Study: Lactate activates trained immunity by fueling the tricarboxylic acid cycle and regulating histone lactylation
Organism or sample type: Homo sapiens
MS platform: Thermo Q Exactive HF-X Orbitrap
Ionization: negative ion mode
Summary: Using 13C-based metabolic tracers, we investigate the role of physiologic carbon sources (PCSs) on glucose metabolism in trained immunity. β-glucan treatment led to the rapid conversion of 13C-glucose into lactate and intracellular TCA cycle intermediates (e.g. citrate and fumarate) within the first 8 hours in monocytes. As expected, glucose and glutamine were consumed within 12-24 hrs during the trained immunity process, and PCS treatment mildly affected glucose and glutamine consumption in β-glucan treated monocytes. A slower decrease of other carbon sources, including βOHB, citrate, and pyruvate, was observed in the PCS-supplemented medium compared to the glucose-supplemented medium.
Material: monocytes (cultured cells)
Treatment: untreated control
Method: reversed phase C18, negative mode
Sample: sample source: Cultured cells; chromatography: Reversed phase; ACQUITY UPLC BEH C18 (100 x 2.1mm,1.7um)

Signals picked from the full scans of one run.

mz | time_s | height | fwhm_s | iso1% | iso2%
75.009 | 2 | 1.4e5 | 2 | - | -
75.009 | 3 | 1.4e5 | 1 | - | -
140.987 | 3 | 7.4e4 | 2 | - | -
124.041 | 4 | 4.4e4 | 2 | - | -
111.020 | 4 | 3.4e4 | 2 | - | -
119.035 | 4 | 2.7e4 | 3 | - | -
145.051 | 4 | 6.2e3 | 4 | - | -
102.949 | 4 | 6.1e4 | 3 | - | -
140.987 | 5 | 6.9e4 | 2 | 2 | 4
119.035 | 5 | 2.9e4 | 3 | - | -
102.949 | 6 | 5.9e4 | 4 | - | -
96.970 | 6 | 3.2e4 | 5 | - | -
126.031 | 7 | 2.5e4 | 11 | - | -
111.020 | 7 | 3.5e4 | 6 | - | -
95.980 | 7 | 8.1e3 | 27 | - | -
140.987 | 7 | 7.3e4 | 4 | - | -
112.052 | 7 | 6.4e4 | 10 | - | -
122.025 | 7 | 3.7e4 | 2 | - | -
138.988 | 7 | 1.5e4 | 2 | - | -
94.981 | 8 | 1.4e5 | 2 | - | -
124.041 | 8 | 4.0e4 | 3 | - | -
101.025 | 9 | 4.5e4 | 5 | - | -
134.048 | 9 | 1.2e4 | 7 | - | -
145.051 | 9 | 5.0e3 | 3 | - | -
102.949 | 10 | 5.8e4 | 2 | - | -
94.981 | 10 | 1.5e5 | 4 | - | -
119.035 | 10 | 2.7e4 | 7 | - | -
96.960 | 10 | 1.7e4 | 3 | - | -
138.988 | 10 | 1.7e4 | 2 | - | -
96.970 | 11 | 3.2e4 | 3 | - | -
105.020 | 11 | 2.2e4 | 3 | - | -
140.987 | 11 | 7.1e4 | 2 | - | -
124.041 | 11 | 4.0e4 | 4 | - | -
87.009 | 12 | 2.5e4 | 11 | - | -
145.051 | 12 | 5.7e3 | 4 | - | -
140.987 | 12 | 6.9e4 | 2 | - | -
105.020 | 13 | 2.2e4 | 4 | - | -
76.970 | 13 | 2.1e4 | 10 | - | -
94.981 | 13 | 1.4e5 | 4 | - | -
96.970 | 13 | 3.0e4 | 2 | - | -
145.051 | 15 | 5.3e3 | 2 | - | -
140.987 | 15 | 7.0e4 | 2 | - | -
96.970 | 15 | 3.4e4 | 3 | - | -
138.988 | 15 | 1.8e4 | 4 | - | -
112.052 | 16 | 7.2e4 | 7 | - | -
88.988 | 16 | 6.4e4 | 6 | - | -
102.949 | 16 | 6.2e4 | 5 | - | -
101.025 | 16 | 5.1e4 | 11 | - | -
124.041 | 16 | 4.6e4 | 4 | - | -
122.025 | 16 | 4.1e4 | 6 | - | -
111.020 | 16 | 3.6e4 | 9 | - | -
127.015 | 16 | 2.9e4 | 12 | 7 | -
116.036 | 16 | 2.5e4 | 20 | - | -
105.020 | 16 | 2.4e4 | 3 | - | -
112.938 | 16 | 2.2e4 | 4 | - | -
134.048 | 16 | 1.2e4 | 9 | - | -
158.083 | 16 | 9.5e3 | 22 | - | -
112.986 | 17 | 4.5e4 | 2 | - | -
140.987 | 18 | 7.1e4 | 2 | - | -
96.970 | 18 | 3.4e4 | 10 | - | -
138.988 | 18 | 1.7e4 | 2 | - | -
124.041 | 18 | 4.0e4 | 2 | - | -
88.988 | 19 | 5.1e4 | 3 | - | -
88.041 | 19 | 1.8e4 | 7 | - | -
138.988 | 19 | 1.6e4 | 1 | - | -
112.052 | 20 | 6.2e4 | 3 | - | -
140.987 | 20 | 7.0e4 | 2 | - | -
124.041 | 20 | 4.0e4 | 2 | - | -
76.970 | 20 | 1.8e4 | 2 | - | -
112.986 | 21 | 4.4e4 | 5 | - | -
145.051 | 21 | 6.4e3 | 6 | - | -
88.988 | 21 | 5.5e4 | 4 | - | -
111.020 | 21 | 3.3e4 | 4 | - | -
138.988 | 21 | 2.0e4 | 2 | - | -
111.009 | 21 | 5.2e3 | 18 | - | -
99.045 | 21 | 4.8e3 | 17 | - | -
112.938 | 22 | 2.1e4 | 10 | - | -
76.970 | 22 | 2.1e4 | 2 | - | -
102.949 | 23 | 5.7e4 | 3 | - | -
134.048 | 23 | 1.1e4 | 7 | - | -
101.025 | 23 | 4.3e4 | 2 | - | -
110.025 | 23 | 6.8e3 | 26 | - | -
112.052 | 24 | 6.4e4 | 5 | - | -
76.970 | 24 | 1.7e4 | 1 | - | -
146.962 | 24 | 1.6e4 | 14 | - | -
88.988 | 24 | 5.5e4 | 3 | - | -
143.035 | 24 | 7.2e3 | 31 | - | -
101.025 | 24 | 4.4e4 | 6 | - | -
105.020 | 24 | 2.4e4 | 9 | 4 | -
140.987 | 25 | 7.1e4 | 3 | - | -
76.970 | 25 | 2.3e4 | 2 | - | -
124.041 | 25 | 4.2e4 | 1 | - | -
102.949 | 26 | 5.7e4 | 1 | - | -
119.035 | 26 | 2.7e4 | 9 | - | -
96.960 | 26 | 1.8e4 | 2 | - | -
112.986 | 27 | 4.8e4 | 6 | - | -
124.041 | 27 | 4.1e4 | 5 | - | -
145.051 | 27 | 6.2e3 | 6 | - | -
118.041 | 27 | 6.0e3 | 4 | - | -
125.025 | 27 | 5.3e3 | 16 | - | -
76.970 | 27 | 2.1e4 | 2 | - | -
138.988 | 27 | 1.5e4 | 2 | - | -
88.988 | 28 | 5.8e4 | 5 | - | -
87.009 | 28 | 2.5e4 | 9 | - | -
138.988 | 28 | 1.6e4 | 6 | - | -
94.981 | 29 | 1.4e5 | 5 | - | -
76.970 | 29 | 2.2e4 | 3 | - | -
124.041 | 30 | 4.3e4 | 3 | - | -
112.986 | 30 | 4.6e4 | 2 | - | -
102.949 | 31 | 6.1e4 | 5 | - | -
144.944 | 31 | 1.8e4 | 21 | - | -
134.048 | 31 | 1.1e4 | 8 | 8 | -
118.041 | 31 | 5.5e3 | 7 | - | -
91.004 | 31 | 4.9e3 | 13 | - | -
112.938 | 31 | 5.5e4 | 3 | - | -
122.025 | 31 | 3.9e4 | 15 | - | -
96.960 | 31 | 3.2e4 | 2 | - | -
96.970 | 31 | 3.1e4 | 3 | - | -
105.020 | 31 | 2.2e4 | 5 | - | -
147.030 | 31 | 9.1e3 | 9 | - | -
114.933 | 31 | 4.5e3 | 3 | - | -
145.051 | 31 | 5.7e3 | 3 | - | -
94.981 | 32 | 1.1e5 | 3 | - | -
124.041 | 32 | 4.0e4 | 36 | - | -
140.987 | 33 | 7.4e4 | 5 | - | -
102.949 | 33 | 5.4e4 | 2 | 1 | -
96.960 | 33 | 6.2e4 | 2 | - | -
78.959 | 34 | 1.2e5 | 1 | - | -
148.008 | 34 | 1.2e5 | 2 | 3 | -
96.970 | 34 | 7.7e4 | 3 | - | -
96.009 | 34 | 1.1e4 | 2 | - | -
149.006 | 34 | 9.1e3 | 1 | - | -
111.009 | 34 | 1.1e5 | 2 | - | -
96.960 | 34 | 9.2e4 | 3 | - | -
154.975 | 34 | 3.7e4 | 2 | - | -
71.014 | 34 | 1.6e4 | 2 | - | -
149.987 | 34 | 1.2e4 | 2 | - | -
98.956 | 34 | 4.6e3 | 2 | - | -
133.008 | 35 | 5.4e4 | 3 | - | -
148.965 | 35 | 9.1e3 | 2 | - | -
116.983 | 35 | 8.8e4 | 3 | - | -
117.020 | 35 | 8.3e4 | 2 | - | -
138.971 | 35 | 5.7e4 | 3 | - | -
133.024 | 35 | 5.3e4 | 5 | - | -
72.993 | 37 | 1.4e5 | 5 | - | -
147.030 | 37 | 1.2e5 | 5 | - | -
152.003 | 37 | 1.0e5 | 5 | - | -
114.020 | 37 | 8.7e4 | 5 | - | -
129.020 | 37 | 7.3e4 | 5 | - | -
80.963 | 37 | 6.7e4 | 6 | - | -
103.004 | 37 | 6.2e4 | 6 | - | -
127.007 | 39 | 1.2e5 | 6 | - | -
81.953 | 39 | 5.7e4 | 4 | - | -
109.041 | 39 | 5.5e4 | 7 | - | -
119.035 | 40 | 9.1e4 | 7 | - | -
123.627 | 40 | 9.0e4 | 5 | - | -
120.928 | 40 | 8.9e4 | 7 | - | -
124.389 | 40 | 8.7e4 | 5 | - | -
119.055 | 40 | 5.5e4 | 4 | - | -
115.021 | 40 | 4.6e4 | 9 | - | -
80.965 | 40 | 2.9e4 | 8 | - | -
111.020 | 41 | 1.3e5 | 6 | - | -
149.046 | 41 | 1.3e5 | 7 | - | -
130.051 | 41 | 1.2e5 | 8 | - | -
85.030 | 41 | 6.0e4 | 8 | - | -
87.045 | 41 | 1.8e4 | 10 | - | -
127.040 | 43 | 7.7e4 | 4 | - | -
99.045 | 43 | 5.9e4 | 4 | - | -
142.051 | 43 | 4.9e4 | 8 | - | -
129.056 | 43 | 4.5e4 | 6 | - | -
75.002 | 43 | 2.8e4 | 6 | - | -
111.045 | 43 | 2.0e4 | 6 | - | -
100.041 | 43 | 1.7e4 | 8 | - | -
150.023 | 43 | 1.7e4 | 4 | - | -
143.035 | 43 | 1.1e4 | 15 | - | -
121.008 | 43 | 9.1e3 | 6 | - | -
112.989 | 44 | 8.0e4 | 5 | - | -
136.029 | 44 | 7.3e4 | 5 | - | -
84.991 | 44 | 6.6e4 | 9 | - | -
134.048 | 44 | 3.9e4 | 9 | - | -
112.993 | 44 | 2.2e4 | 7 | - | -
113.008 | 44 | 1.9e4 | 7 | - | -
92.026 | 44 | 1.9e4 | 5 | - | -
112.990 | 44 | 1.4e4 | 6 | - | -
98.025 | 44 | 1.2e4 | 8 | - | -
152.979 | 44 | 1.1e4 | 6 | - | -
125.025 | 44 | 1.1e4 | 70 | - | -
100.965 | 46 | 2.6e4 | 8 | - | -
111.022 | 46 | 8.7e3 | 8 | - | -
144.955 | 46 | 7.6e3 | 6 | - | -
158.979 | 47 | 1.1e5 | 14 | 2 | -
86.987 | 47 | 1.1e4 | 6 | - | -
159.980 | 47 | 7.7e3 | 12 | - | -
151.051 | 47 | 4.8e3 | 12 | - | -
131.013 | 49 | 8.4e3 | 5 | - | -
130.984 | 50 | 2.5e4 | 16 | - | -
142.999 | 51 | 1.2e4 | 7 | - | -
145.037 | 51 | 9.2e3 | 7 | - | -
118.041 | 51 | 7.5e3 | 17 | - | -
126.020 | 51 | 4.5e3 | 18 | - | -
